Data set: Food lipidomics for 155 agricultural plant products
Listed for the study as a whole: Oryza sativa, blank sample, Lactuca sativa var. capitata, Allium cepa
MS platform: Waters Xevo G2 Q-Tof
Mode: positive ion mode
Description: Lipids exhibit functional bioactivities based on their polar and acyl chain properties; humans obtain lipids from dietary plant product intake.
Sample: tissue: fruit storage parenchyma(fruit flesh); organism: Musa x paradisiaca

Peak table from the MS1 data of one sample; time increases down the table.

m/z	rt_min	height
139.046	0.06	3.4e2
144.978	0.07	6.5e2
146.979	0.07	3.1e2
420.336	0.08	3.6e2
197.002	0.10	8.3e2
146.982	0.11	3.4e2
139.045	0.13	2.9e2
149.025	0.13	4.0e2
182.988	0.13	3.8e2
146.985	0.15	4.9e2
155.975	0.15	4.4e2
171.149	0.15	9.7e2
190.963	0.16	5.2e2
149.935	0.17	7.2e2
251.187	0.18	3.1e2
182.988	0.19	7.8e2
199.175	0.19	3.2e2
190.954	0.19	5.5e2
144.984	0.20	6.0e2
146.979	0.21	4.2e2
129.106	0.21	3.8e2
258.123	0.22	3.3e2
149.025	0.22	2.9e2
527.158	0.25	8.2e2
425.105	0.25	4.8e2
182.083	0.25	4.7e2
152.077	0.28	9.3e2
197.083	0.28	5.4e2
195.124	0.28	5.0e2
379.139	0.28	4.6e2
365.059	0.28	4.0e2
133.062	0.28	3.6e2
166.087	0.31	6.8e2
181.085	0.31	6.0e2
287.122	0.31	4.0e2
215.127	0.31	3.8e2
197.122	0.31	3.5e2
117.092	0.31	3.3e2
137.063	0.31	2.9e2
172.133	0.33	3.9e2
173.118	0.34	5.5e2
135.119	0.34	5.0e2
251.190	0.34	3.4e2
209.083	0.35	6.6e2
182.989	0.35	4.2e2
171.142	0.35	7.3e2
209.116	0.35	6.7e2
233.080	0.35	6.5e2
239.130	0.35	3.6e2
167.110	0.35	2.9e2
207.103	0.36	4.3e2
193.084	0.36	5.6e2
209.153	0.36	5.4e2
364.218	0.36	5.0e2
129.101	0.36	4.2e2
239.170	0.37	2.9e2
196.999	0.37	9.7e2
163.135	0.37	5.7e2
155.109	0.37	5.6e2
163.071	0.37	3.8e2
193.123	0.38	5.4e2
182.992	0.38	4.6e2
211.098	0.38	3.1e2
190.958	0.38	8.1e2
227.168	0.38	6.6e2
269.181	0.38	3.9e2
188.954	0.39	9.2e2
171.153	0.39	5.7e2
191.106	0.39	2.9e2
247.125	0.39	2.9e2
226.182	0.40	8.0e2
212.136	0.40	5.5e2
156.080	0.40	3.5e2
201.147	0.40	3.2e2
167.073	0.40	6.1e2
279.160	0.40	3.2e2
197.001	0.41	9.2e2
213.151	0.41	5.7e2
167.035	0.41	2.9e2
156.075	0.41	2.9e2
391.288	0.41	2.9e2
171.149	0.41	7.3e2
163.080	0.41	5.0e2
207.105	0.41	2.9e2
182.983	0.41	4.4e2
167.077	0.41	4.3e2
163.075	0.42	6.0e2
283.184	0.42	5.3e2
211.099	0.42	3.7e2
255.196	0.42	3.3e2
190.962	0.43	5.2e2
149.132	0.43	3.4e2
194.095	0.43	8.4e2
170.131	0.43	7.0e2
193.087	0.43	4.0e2
131.049	0.43	3.6e2
215.124	0.44	2.7e2
237.110	0.44	4.5e2
188.959	0.45	1.0e3
226.184	0.45	4.0e2
244.204	0.45	3.2e2
130.051	0.46	6.2e2
291.195	0.46	4.4e2
215.025	0.46	2.9e2
169.129	0.46	2.8e2
213.153	0.46	2.8e2
177.056	0.47	3.9e2
167.072	0.47	4.2e2
283.158	0.47	3.8e2
227.164	0.47	3.2e2
228.195	0.48	6.3e2
155.976	0.48	4.8e2
239.127	0.48	3.6e2
209.079	0.48	3.5e2
213.148	0.48	2.9e2
146.982	0.48	2.9e2
248.165	0.49	3.9e2
279.159	0.49	3.4e2
239.162	0.49	3.3e2
207.159	0.49	4.5e2
149.134	0.49	4.2e2
197.153	0.50	4.3e2
182.987	0.50	8.5e2
161.061	0.50	4.8e2
137.062	0.50	3.6e2
190.949	0.51	4.5e2
237.116	0.51	2.9e2
190.961	0.52	8.4e2
141.960	0.52	3.2e2
196.141	0.52	5.2e2
279.157	0.52	2.8e2
193.159	0.52	2.8e2
170.128	0.53	7.5e2
103.958	0.53	3.5e2
196.998	0.54	7.0e2
198.160	0.54	3.6e2
193.092	0.54	2.8e2
182.988	0.55	3.2e2
149.024	0.56	6.4e2
173.155	0.56	3.9e2
187.132	0.56	3.0e2
147.931	0.57	9.9e2
277.183	0.57	3.4e2
275.199	0.57	3.7e2
173.149	0.57	3.3e2
250.209	0.58	4.3e2
199.172	0.58	3.3e2
144.980	0.59	5.5e2
190.958	0.59	7.2e2
182.985	0.61	6.4e2
169.131	0.61	3.9e2
391.274	0.61	4.8e2
197.000	0.63	8.2e2
146.983	0.63	4.5e2
269.205	0.63	3.6e2
197.037	0.63	3.4e2
155.974	0.63	6.0e2
225.196	0.63	5.8e2
199.169	0.63	2.9e2
291.202	0.64	3.9e2
144.987	0.64	4.1e2
215.027	0.64	3.4e2
147.930	0.65	8.2e2
275.209	0.66	7.2e2
149.026	0.66	3.4e2
225.193	0.66	6.4e2
171.099	0.67	3.9e2
293.212	0.67	3.6e2
207.160	0.67	3.2e2
190.958	0.67	7.5e2
225.199	0.69	6.1e2
281.210	0.69	3.0e2
267.195	0.69	3.7e2
198.004	0.69	2.8e2
269.247	0.70	3.8e2
234.052	0.70	3.7e2
257.183	0.70	3.3e2
225.196	0.72	7.4e2
171.135	0.72	3.3e2
141.957	0.72	4.3e2
171.150	0.73	1.1e3
190.954	0.73	4.8e2
146.975	0.73	3.1e2
268.188	0.74	5.3e2
155.978	0.74	4.0e2
182.985	0.74	6.5e2
288.288	0.74	4.4e2
295.225	0.75	5.0e2
293.213	0.75	4.0e2
172.173	0.76	3.2e2
190.962	0.76	6.1e2
275.199	0.76	3.4e2
268.193	0.77	9.8e2
188.958	0.77	8.9e2
144.984	0.77	6.3e2
244.265	0.78	3.5e2
129.107	0.78	3.5e2
288.285	0.78	3.5e2
215.027	0.79	4.4e2
149.027	0.79	2.8e2
